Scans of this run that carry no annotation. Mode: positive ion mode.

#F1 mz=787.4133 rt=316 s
143.0839,31
229.1462,31
335.2362,38
343.2610,87
353.2458,159
371.2610,198
372.2624,60
389.2697,196
390.2716,35
445.2942,1000
446.2953,273
447.3098,40
463.3054,786
464.3069,157
465.3069,45

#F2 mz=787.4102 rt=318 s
145.0997,46
185.1300,55
211.1419,60
223.1425,56
281.1664,41
283.1485,59
331.1312,47
333.2014,60
335.2311,59
343.2632,46
353.2459,109
354.2467,70
371.2567,185
387.1936,51
389.2668,146
390.2673,67
445.2937,1000
446.2997,380
461.2965,57
463.3041,504
464.3100,115
785.4264,50

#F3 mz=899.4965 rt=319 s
153.0205,238
193.1216,268
227.1324,340
253.1388,298
267.1592,269
275.1985,751
281.1727,269
283.1549,258
331.1342,333
349.2402,416
365.2349,248
409.1720,252
433.3112,296
513.3231,291
525.3575,772
526.3597,276
543.3702,1000
544.3693,747
555.3655,556
557.3812,295
575.3666,249
576.3884,269

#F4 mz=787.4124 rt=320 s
131.0883,41
133.1020,39
153.0150,38
273.1833,39
275.1995,36
316.2834,78
325.2631,43
343.2622,38
353.2477,123
354.2512,48
371.2581,123
372.2645,40
387.1971,45
389.2687,164
445.2957,1000
446.2970,283
447.2991,59
461.2907,39
463.3053,457
464.3117,141
465.3048,35
478.2329,38

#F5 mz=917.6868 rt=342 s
147.0826,206
149.1308,384
161.1306,205
189.1660,649
191.1788,203
229.1499,208
243.1684,220
269.1767,237
281.1749,297
285.1815,248
291.1971,422
292.1982,242
335.2612,440
337.2736,246
365.2319,210
405.3151,1000
406.3130,205
423.3262,888
424.3277,294
441.3353,419
473.2936,226
559.3542,317

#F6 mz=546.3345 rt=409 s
107.0863,31
109.1025,37
119.0854,33
131.0888,30
135.1164,32
145.0996,40
147.0775,30
147.1151,38
149.0922,41
157.1037,32
161.1313,33
263.0451,115
267.1555,32
319.1085,375
320.1100,53
375.1710,1000
376.1731,259
393.1872,35
431.2331,330
432.2373,68
487.2964,71
488.3030,83

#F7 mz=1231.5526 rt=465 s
593.2750,1000
594.2783,413
595.2812,94
639.2813,480
640.2835,186
641.2872,54

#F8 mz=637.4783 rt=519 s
139.1213,67
223.1439,1000
224.1477,170
251.1387,149
269.1489,780
270.1502,130
279.1310,131
307.2002,165
335.1960,328
335.2674,215
336.1956,84
353.2084,736
354.2076,149
381.2732,661
382.2762,130
391.2610,86
465.3313,831
466.3348,285
493.3969,124
577.4562,922
578.4575,248
637.4791,132

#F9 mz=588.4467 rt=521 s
139.0746,102
149.0600,39
165.0554,39
167.0699,123
181.0498,35
185.0813,91
193.0492,184
195.0647,81
207.0656,30
211.0604,165
213.0757,1000
214.0790,103
229.0724,104
253.0707,48
267.1205,37
269.1386,59
285.1326,55

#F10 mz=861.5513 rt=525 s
149.0581,68
163.1111,68
415.1743,1000
416.1774,193
417.1809,53
471.2376,737
472.2404,239
527.2993,828
528.3024,262
529.3063,55
563.2276,177
564.2330,66
581.2390,180
582.2421,58
583.3593,80
619.2885,139
637.3023,60
675.3531,139
676.3559,61
731.4152,127
732.4202,80
861.5554,97

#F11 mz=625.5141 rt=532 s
264.1216,41
393.9750,35
477.9922,52
540.0059,130
541.0121,47
558.0135,36
622.0286,1000
623.0311,298

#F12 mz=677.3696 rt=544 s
135.1155,41
147.1151,52
177.0874,91
193.1216,27
237.1111,37
251.1387,37
309.2014,58
335.1949,248
353.2100,58
363.2733,38
391.2604,99
409.2706,71
461.2311,30
465.3318,103
521.3976,59
533.2539,32
593.2716,28
617.3466,207
618.3493,124
619.3623,40
675.4643,30
677.3676,1000

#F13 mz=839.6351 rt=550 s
281.1016,65
288.1584,88
290.1735,107
316.1477,86
320.1451,109
323.1105,96
334.1634,130
338.1599,120
344.1494,262
347.1480,84
360.1458,151
362.1593,1000
363.1628,233
365.1626,159
380.1689,529
436.2359,410
437.2354,118
492.2908,139
510.3103,80
613.4799,131
837.6272,80
839.6355,438

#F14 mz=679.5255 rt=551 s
233.1284,103
279.1311,200
335.1954,1000
336.1975,156
353.2043,336
354.2097,95
363.2622,77
381.2728,89
391.2571,346
392.2715,106
409.2673,128
437.3359,76
465.3319,578
466.3371,196
483.3423,116
521.3981,121
595.4665,200
596.4716,97
617.3484,378
618.3538,133
677.3676,625
679.5262,221

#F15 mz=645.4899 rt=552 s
177.0879,1000
178.0885,97
190.1219,87
193.1192,379
226.1203,41
265.1749,221
286.1426,178
287.1426,41
304.1507,72
309.1998,191
322.1639,47
337.2344,252
338.2331,55
350.1580,40
378.2272,115
397.2884,51
406.2255,66
411.3599,78
425.3199,48
469.3468,67
536.3532,36
643.5095,60

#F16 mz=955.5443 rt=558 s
555.1872,164
556.1890,81
572.1924,175
573.1975,200
574.1989,103
575.2107,45
617.2228,253
618.2262,100
619.2248,58
627.2093,464
628.2101,189
629.2081,112
645.2197,767
646.2217,364
647.2200,198
659.2421,49
663.2359,44
677.2459,1000
678.2480,476
679.2487,207
680.2531,63
955.5433,234

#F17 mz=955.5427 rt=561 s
555.1861,189
556.1896,95
572.1927,168
573.1951,170
574.1940,79
575.1987,47
601.2245,55
617.2205,264
618.2248,134
619.2260,69
627.2077,517
628.2090,224
629.2109,135
645.2197,829
646.2222,385
647.2185,149
648.2274,66
659.2361,43
677.2448,1000
678.2491,469
679.2446,156
955.5446,284

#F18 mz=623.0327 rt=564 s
193.0477,63
211.0601,129
269.9349,52
287.9478,46
289.9433,67
331.9545,117
333.9477,44
351.9587,94
353.9560,43
373.9647,49
393.9702,262
395.9666,51
413.9772,104
415.9708,111
455.9853,171
457.9828,65
475.9939,211
477.9871,357
540.0052,882
541.0099,108
558.0167,343
623.0331,1000

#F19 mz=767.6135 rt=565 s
183.0696,43
234.1466,34
244.1345,64
262.1450,85
263.1422,33
269.1035,45
278.1417,39
280.1521,94
288.1235,37
290.1367,130
306.1320,67
308.1484,1000
309.1544,175
310.1601,45
324.1495,35
326.1615,118
340.2124,37
411.3633,38
420.2652,41
438.2964,51
765.5821,38
767.6145,160

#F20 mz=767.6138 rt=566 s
177.0928,35
216.1408,50
218.1581,44
234.1486,46
244.1344,87
251.0896,164
262.1438,116
272.1282,31
280.1548,93
288.1232,43
290.1381,185
291.1447,31
294.1367,32
306.1301,91
308.1483,1000
309.1485,217
310.1444,35
326.1624,142
327.1571,48
340.2122,46
438.2819,34
767.6143,134

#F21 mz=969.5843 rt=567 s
309.1581,550
524.2057,258
538.2162,308
539.2249,1000
540.2321,542
555.1887,217
627.2368,636
628.2233,250
645.2168,150
655.2419,170
656.2442,164
659.2443,436
673.2488,140
689.2437,170
690.2485,183
691.2620,611
692.2678,407
817.5189,341
818.5359,419
819.5314,248
933.5493,138
934.5536,211

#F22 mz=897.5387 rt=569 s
444.2314,73
470.2092,76
471.2384,284
472.2267,363
473.2230,93
487.2334,236
499.2307,170
500.2355,65
515.2280,1000
516.2300,342
517.2336,78
542.2040,71
543.2240,218
544.2258,105
559.2195,125
575.2477,164
587.2125,449
588.2147,119
619.2410,600
620.2407,197
621.2458,65
897.5421,88

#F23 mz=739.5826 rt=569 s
216.1384,67
234.1485,65
235.1362,63
244.1352,64
262.1416,138
263.1370,61
272.1287,77
279.1362,94
280.1491,115
288.1239,59
290.1363,83
291.1501,54
306.1375,145
307.1422,59
308.1491,1000
309.1515,220
326.1601,115
331.2680,93
363.2690,60
575.4271,108
736.5283,77
737.5476,80

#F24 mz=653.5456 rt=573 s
150.0906,41
163.1120,109
168.0994,48
190.1228,168
191.1077,45
192.1406,293
193.1418,56
209.1176,41
218.1111,102
220.0962,36
225.0741,52
236.1269,132
237.1302,49
254.1361,36
262.1076,92
264.1222,1000
265.1270,113
282.1349,250
285.1219,75
352.2450,42
594.5112,72
595.5083,40

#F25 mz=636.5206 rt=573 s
121.0985,104
123.1178,88
125.0206,81
161.1308,84
163.1095,189
166.1302,76
168.0979,95
173.1359,93
190.1212,362
192.1371,263
199.1471,91
205.1600,89
209.1182,114
218.1182,184
234.1128,171
236.1282,117
262.1101,274
264.1198,1000
265.1200,111
280.1109,99
282.1322,163
327.1292,96

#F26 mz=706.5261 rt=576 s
177.0879,572
178.0933,85
193.1196,167
234.1491,49
265.1762,316
266.1794,77
336.2134,88
337.2326,279
338.2373,86
392.2814,44
425.3231,85
436.2678,79
438.2816,87
439.2850,62
448.3455,60
548.3943,112
550.4061,179
551.4127,78
594.3991,171
595.4039,71
645.3824,67
706.5261,1000

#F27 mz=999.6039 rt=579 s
281.1278,122
536.1998,185
537.2080,414
538.2169,701
539.2223,258
569.2383,426
570.2440,466
571.2477,120
625.2282,739
626.2329,212
655.2350,146
657.2549,1000
658.2582,349
659.2540,93
687.2648,87
689.2462,297
690.2571,121
816.5092,203
817.5281,120
847.5284,152
848.5377,235
849.5422,100

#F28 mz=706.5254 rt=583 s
99.0541,41
107.0852,44
137.1008,43
257.2271,42
260.1252,44
316.1929,129
320.1844,53
362.1901,93
418.2568,65
436.2690,65
438.2873,65
474.3220,56
482.2715,83
520.3318,42
548.3987,88
550.3990,68
594.3983,398
595.4002,64
595.4361,46
596.4041,102
604.4508,44
706.5211,1000

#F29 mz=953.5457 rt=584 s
163.1105,235
388.1715,101
406.1856,185
415.1687,122
555.1908,120
563.2238,1000
564.2297,258
572.1863,84
619.2902,530
620.2884,150
627.2064,346
628.2134,113
645.2170,399
646.2164,171
675.3528,381
676.3618,186
677.2426,279
677.3610,94
678.2576,125
731.4196,271
732.4271,187
733.4178,83

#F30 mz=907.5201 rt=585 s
541.2095,122
542.2078,55
569.2032,396
570.2057,190
571.2032,111
597.1978,155
598.2013,58
601.2305,127
602.2299,47
628.2148,154
629.2225,1000
630.2258,424
631.2221,267
632.2270,60

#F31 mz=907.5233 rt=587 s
541.2184,97
564.1895,83
567.2507,68
569.2010,333
570.2080,237
571.2129,141
597.1979,77
601.2333,132
602.2534,84
609.2667,108
626.2681,97
627.2105,199
627.2802,203
628.2139,156
628.2811,123
629.2227,1000
630.2318,448
630.2750,109
631.2340,264
903.5670,66
904.5621,89
905.5887,245

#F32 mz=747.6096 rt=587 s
149.0429,349
151.0794,170
167.0518,579
175.1531,168
177.1651,154
191.1055,1000
191.1805,186
192.1145,180
217.1194,167
221.0854,163
227.0428,152
239.0965,272
245.2189,194
344.9773,187
400.9810,183
418.9992,211
478.9480,183
534.9700,860
535.9667,413
536.9763,394
537.9731,250
747.6013,216

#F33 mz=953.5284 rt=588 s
557.2032,150
558.2094,57
560.2256,53
587.2103,49
588.2237,277
589.2211,146
590.2214,80
615.2075,283
616.2117,163
617.2137,87
627.2128,59
643.2052,1000
644.2057,580
645.2114,320
646.2162,81
647.2362,78
674.2219,48
675.2294,484
676.2332,252
677.2384,203
678.2389,71
953.5336,88

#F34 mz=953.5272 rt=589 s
555.1892,36
557.2028,90
558.2025,49
559.2081,30
588.2223,228
589.2219,116
590.2167,58
615.2084,249
616.2128,147
617.2126,41
627.2130,34
643.2034,1000
644.2064,443
645.2089,261
646.2169,72
647.2318,62
675.2277,214
676.2325,108
677.2377,115
678.2452,38
953.5331,78

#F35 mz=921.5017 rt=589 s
574.2103,42
600.1976,38
615.2103,157
616.2004,61
629.2323,59
643.2047,1000
644.2060,499
645.2101,273
646.2061,44
647.2469,34

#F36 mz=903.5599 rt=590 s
247.2204,46
515.2512,73
549.2596,69
565.2545,293
566.2523,123
575.2590,70
576.2652,64
595.2751,65
596.2515,61
597.2224,60
608.2652,59
609.2672,168
610.2635,91
624.2623,440
624.3452,60
625.2637,1000
626.2645,287
627.2675,113
629.2482,49
885.5375,48
887.5624,176
903.5558,664

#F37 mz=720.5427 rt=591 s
234.1478,31
260.1230,26
278.1367,75
324.1477,85
325.1476,27
372.2522,38
390.2601,43
392.2821,27
436.2668,126
452.3013,73
496.2875,184
497.2956,73
498.2936,26
548.3969,79
549.4029,37
566.4233,26
608.4152,455
608.5206,26
609.4244,119
610.4227,34
619.4625,52
720.5416,1000

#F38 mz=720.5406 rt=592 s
260.1269,58
262.1437,43
278.1391,87
279.1421,31
324.1406,128
325.1473,36
372.2533,27
390.2610,88
392.2861,32
436.2702,52
450.2762,26
452.2997,69
454.2774,29
496.2918,209
497.2888,65
548.3994,43
549.4033,32
608.4134,462
609.4184,185
610.4189,50
619.4711,30
720.5386,1000

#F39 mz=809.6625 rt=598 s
111.0805,89
169.0539,83
185.1351,83
244.1259,204
246.1487,326
247.1567,123
274.1436,135
290.1368,588
291.1202,83
292.1574,183
294.1347,104
318.1354,194
334.1300,293
336.1434,1000
337.1520,338
354.1581,123
392.2056,236
393.2082,97
408.2017,141
410.2215,120
807.6234,131
809.6710,158

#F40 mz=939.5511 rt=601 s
432.1908,42
492.2125,186
493.2151,63
523.2282,46
556.1954,450
557.1971,202
558.1946,98
574.2047,102
575.2087,54
587.2115,48
599.2502,128
600.2586,45
627.2443,270
628.2438,94
629.2242,1000
630.2278,517
631.2250,244
632.2244,55
659.2700,240
660.2690,78
661.2578,82
939.5424,56

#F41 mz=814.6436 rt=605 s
151.0735,199
159.1178,237
163.1492,247
175.1460,209
192.0672,252
201.1622,167
210.0743,180
215.1797,260
241.1200,162
294.1342,312
312.1461,195
313.2746,227
350.1993,466
368.2080,266
424.2674,824
425.2742,391
442.2747,202
480.3314,738
481.3383,395
554.4053,1000
555.4062,298
610.4738,416

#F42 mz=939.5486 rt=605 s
556.1951,429
557.1978,209
558.1987,95
574.2053,85
575.2115,42
587.2148,39
629.2233,1000
630.2258,508
631.2253,292
632.2291,55
647.2372,35
661.2468,87
662.2551,34
939.5441,100

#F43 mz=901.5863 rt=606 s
520.2421,72
531.2377,136
559.2318,146
560.2333,65
563.2624,109
564.2742,57
565.2472,71
575.2607,64
583.2620,90
590.2327,56
591.2609,1000
592.2676,441
593.2597,71
607.2373,83
609.2645,140
622.2805,186
623.2858,261
624.2653,60
625.2662,72
627.2495,77
869.5585,155
870.5605,93

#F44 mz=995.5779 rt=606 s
281.1347,179
537.2402,152
629.2665,143
630.2280,155
655.2328,132
684.2435,326
685.2514,1000
686.2559,499
687.2614,311
688.2716,158
689.2437,245
699.2594,219
716.2698,265
717.2744,365
718.2757,213
719.2778,160
963.5455,756
964.5511,592
965.5549,271
967.5739,124
977.5609,195
995.5642,576

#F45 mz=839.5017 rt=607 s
173.1329,79
176.1143,93
221.0182,80
245.1497,158
313.2085,91
313.2702,96
314.2177,82
314.2782,70
335.2538,143
353.2678,185
381.2746,72
449.3259,90
559.2587,99
585.4597,68
602.2697,67
613.4811,1000
614.4802,556
721.5588,73
819.6598,202
820.6600,83
837.6747,197
839.4961,238

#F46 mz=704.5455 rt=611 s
121.1009,113
176.1089,90
188.1044,92
190.1193,203
245.1171,124
286.1441,1000
287.1486,163
290.1498,100
304.1570,343
305.1569,147
322.1646,590
323.1685,174
332.1548,123
350.1612,568
351.1566,103
355.0707,115
434.2891,461
435.2828,135
462.2837,386
463.2875,206
574.4056,119
592.3894,116

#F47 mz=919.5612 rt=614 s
267.1483,162
293.1262,308
311.1355,130
551.2698,189
552.2692,92
565.2453,168
567.2311,117
593.2121,90
607.2554,106
609.2348,717
610.2386,222
611.2509,82
639.2794,442
640.2783,175
641.2634,1000
642.2656,370
643.2625,114
885.5505,128
886.5464,90
887.5284,87
917.5776,405
919.5632,418

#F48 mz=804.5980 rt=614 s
99.0759,50
101.0570,48
187.1501,52
199.1228,48
204.1103,53
217.1127,55
262.2523,80
263.2503,65
267.0801,51
284.1747,66
309.1795,60
318.2105,62
378.2310,60
476.3432,48
547.3519,58
590.4788,56
613.7410,48
648.4915,115
649.4796,50
790.6089,61
801.5877,90
804.5970,1000

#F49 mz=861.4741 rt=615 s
95.0885,25
133.0993,57
147.1152,26
149.1330,59
151.0738,33
161.1432,31
165.1218,24
179.0992,27
263.2160,26
281.2177,24
297.1763,24
301.2084,45
305.1477,25
336.2585,24
390.1900,23
583.2470,100
605.2432,57
606.2394,32
649.5011,33
809.6598,26
859.6493,28
861.4766,1000

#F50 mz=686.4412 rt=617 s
497.2732,11
686.4408,1000

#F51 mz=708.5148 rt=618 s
383.1465,52
384.1419,38
439.2080,133
440.2084,39
495.2677,1000
496.2701,286
497.2749,52
551.3324,975
552.3363,438
553.3358,108
554.3408,33
607.3903,812
608.3967,427
609.4053,127
663.4598,606
664.4584,357
665.4678,40

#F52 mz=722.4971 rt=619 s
439.2012,228
440.2015,35
440.2258,55
495.2679,739
496.2725,265
497.2741,125
551.3281,1000
552.3325,355
553.3425,72
607.3936,784
608.3922,331
609.3983,121
663.4592,589
664.4627,211
665.4619,71
685.4407,333
686.4393,35
691.4177,88
707.3498,32
720.3931,33

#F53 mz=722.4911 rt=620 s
147.1130,51
439.2012,150
495.2654,1000
496.2701,206
497.2748,85
551.3305,862
552.3331,274
553.3427,47
607.3922,808
608.3951,306
609.3945,83
663.4507,376
664.4556,147
665.4511,73
685.4390,509

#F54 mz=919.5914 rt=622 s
109.1050,74
208.0832,43
571.2399,52
581.2706,166
581.3543,43
582.2981,36
608.2556,48
639.2773,119
640.2913,199
641.2921,368
642.2615,64
642.3022,91
643.2885,87
644.2610,36
859.5247,36
862.4965,41
877.5533,102
886.5615,53
917.5405,62
917.5940,119
917.6817,45
919.6008,1000

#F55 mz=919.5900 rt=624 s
121.1005,31
571.2504,45
581.2748,319
582.2783,107
607.2676,37
608.2390,30
609.2856,32
621.2408,45
622.2438,48
625.2578,37
639.2515,73
640.2429,38
640.2897,166
641.2968,514
642.3049,188
861.4727,85
862.4928,35
915.6569,31
916.6921,50
917.5671,51
917.6996,60
919.5930,1000

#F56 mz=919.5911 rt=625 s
98.1054,31
420.1845,40
497.2615,35
581.2733,336
582.2787,81
583.2688,31
599.2578,48
607.2556,56
609.2709,103
610.2713,55
621.2325,47
623.2394,43
640.2896,233
641.2941,831
641.3954,32
642.2959,359
643.2577,35
643.3020,95
915.6837,36
917.5713,61
917.6118,57
919.5979,1000

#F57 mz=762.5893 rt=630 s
143.0870,46
151.0761,53
189.1623,63
191.1042,47
203.1725,46
215.1782,50
280.1517,49
334.2043,54
336.2176,242
392.2822,45
395.3013,47
448.3391,98
449.3447,81
494.3483,134
495.3498,83
538.3385,50
606.4706,240
607.4752,117
650.4644,305
651.4686,50
760.5831,58
762.5894,1000

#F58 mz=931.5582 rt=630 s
517.2173,49
545.2202,90
560.2103,90
561.2120,148
562.2158,64
589.2078,121
593.2272,51
603.2356,47
620.1652,40
620.2289,1000
621.2368,917
622.2404,446
623.2369,130
652.2567,62
653.2531,108
655.2715,115
861.4872,38
899.5319,864
900.5317,376
901.5560,157
902.5336,48
931.5557,131

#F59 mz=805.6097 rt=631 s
105.0722,25
109.0924,20
115.0752,20
125.0810,29
143.1171,26
151.0805,19
191.0597,32
203.1073,18
209.1506,23
225.1576,19
252.1364,20
299.0546,19
363.2012,20
379.2326,19
473.3474,20
691.4996,23
705.4954,19
745.5500,18
788.6057,28
802.6086,21
803.5927,155
805.6101,1000

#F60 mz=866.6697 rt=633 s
121.0984,11
230.9988,15
263.1781,11
305.1535,13
367.1355,21
398.3390,13
460.9351,11
519.3441,30
528.2974,11
554.0234,15
556.2201,12
584.2470,15
584.2921,12
605.2264,19
606.2369,24
639.4955,32
640.4958,24
862.4808,76
863.4713,59
864.4841,24
864.5432,13
866.6690,1000

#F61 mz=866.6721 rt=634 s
123.1141,22
135.1149,23
163.1093,23
167.0553,21
203.0630,30
227.0373,23
245.2065,20
245.2318,24
303.1330,36
367.1410,22
394.3730,22
445.2633,26
464.2722,27
587.2304,26
606.2276,23
639.4992,67
650.4824,24
861.4704,22
862.4788,117
863.4877,130
864.5000,48
866.6743,1000

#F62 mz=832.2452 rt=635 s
149.0421,156
167.0567,184
221.0844,91
225.0474,160
239.0942,699
241.0930,76
281.0513,117
285.0087,111
299.0629,448
301.0559,84
313.2753,177
344.9742,83
355.0708,1000
356.0717,280
357.0679,240
359.0294,257
360.0313,77
373.0771,130
400.9842,86
429.0874,232
430.0869,126
573.4955,90

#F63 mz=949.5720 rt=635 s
191.1013,38
490.2032,51
537.2523,40
565.2450,466
566.2495,170
567.2448,61
584.2526,40
597.2642,115
611.2471,63
625.2708,53
639.2722,55
653.2602,582
654.2628,277
655.2633,49
670.2637,76
671.1633,52
671.2714,785
672.2802,306
673.2837,181
904.4055,38
947.6806,39
949.5674,1000

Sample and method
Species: Acer (maple)
Instrument: maXis
Run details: material: maple leaves; method: maXis Q-TOF, C18, positive ESI; extract: DCM:MeOH 2:1
Data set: 3DAtta texana fungus garden
